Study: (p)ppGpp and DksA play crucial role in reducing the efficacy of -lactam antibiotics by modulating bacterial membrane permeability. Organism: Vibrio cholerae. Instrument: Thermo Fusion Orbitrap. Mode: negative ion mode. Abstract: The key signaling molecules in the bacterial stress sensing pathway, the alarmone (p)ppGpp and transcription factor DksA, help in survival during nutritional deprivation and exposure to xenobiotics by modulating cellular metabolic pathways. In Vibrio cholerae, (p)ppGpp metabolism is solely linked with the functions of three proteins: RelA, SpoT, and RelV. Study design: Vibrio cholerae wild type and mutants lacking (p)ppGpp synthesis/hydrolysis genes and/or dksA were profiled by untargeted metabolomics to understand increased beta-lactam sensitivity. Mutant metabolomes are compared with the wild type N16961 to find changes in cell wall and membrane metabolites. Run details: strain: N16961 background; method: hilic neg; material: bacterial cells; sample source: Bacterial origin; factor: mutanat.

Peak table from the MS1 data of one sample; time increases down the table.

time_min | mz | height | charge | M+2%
19.62 | 164.0464 | 4.9e3 | - | -
19.65 | 206.1550 | 7.7e3 | - | -
19.65 | 448.8467 | 7.6e3 | - | -
19.65 | 387.2755 | 5.8e3 | - | -
19.65 | 396.9022 | 4.8e3 | - | -
19.68 | 228.0045 | 1.2e4 | - | -
19.68 | 414.3592 | 1.1e4 | - | -
19.68 | 408.9466 | 9.4e3 | - | -
19.68 | 404.9525 | 6.6e3 | - | -
19.68 | 418.3257 | 6.5e3 | - | -
19.68 | 420.9650 | 5.5e3 | - | -
19.68 | 344.9313 | 5.3e3 | - | -
19.68 | 416.8479 | 4.9e3 | - | -
19.71 | 179.0381 | 4.1e4 | - | -
19.71 | 158.9700 | 3.6e4 | - | -
19.71 | 406.9495 | 1.1e4 | - | -
19.71 | 164.0716 | 9.5e3 | - | -
19.71 | 169.8746 | 7.3e3 | - | -
19.71 | 105.0456 | 6.6e3 | - | -
19.71 | 409.3115 | 6.5e3 | - | -
19.71 | 384.8835 | 5.8e3 | - | -
19.71 | 440.9105 | 5.7e3 | - | -
19.71 | 422.9618 | 5.3e3 | - | -
19.74 | 125.9001 | 9.5e3 | - | -
19.74 | 164.0208 | 8.7e3 | - | -
19.74 | 522.7795 | 7.8e3 | - | -
19.74 | 132.0566 | 7.4e3 | - | -
19.74 | 414.8505 | 6.9e3 | - | -
19.74 | 125.8991 | 5.7e3 | - | -
19.74 | 124.0514 | 5.2e3 | - | -
19.74 | 144.0566 | 5.1e3 | - | -
19.74 | 280.9380 | 5.1e3 | - | -
19.77 | 123.9019 | 1.9e4 | - | -
19.80 | 459.3271 | 1.9e4 | 1 | -
19.80 | 350.8697 | 1.8e4 | - | -
19.80 | 157.0518 | 8.5e3 | - | -
19.80 | 519.3483 | 7.4e3 | - | -
19.80 | 546.8239 | 4.9e3 | - | -
19.80 | 624.7461 | 4.9e3 | - | -
19.83 | 99.0062 | 2.6e4 | - | -
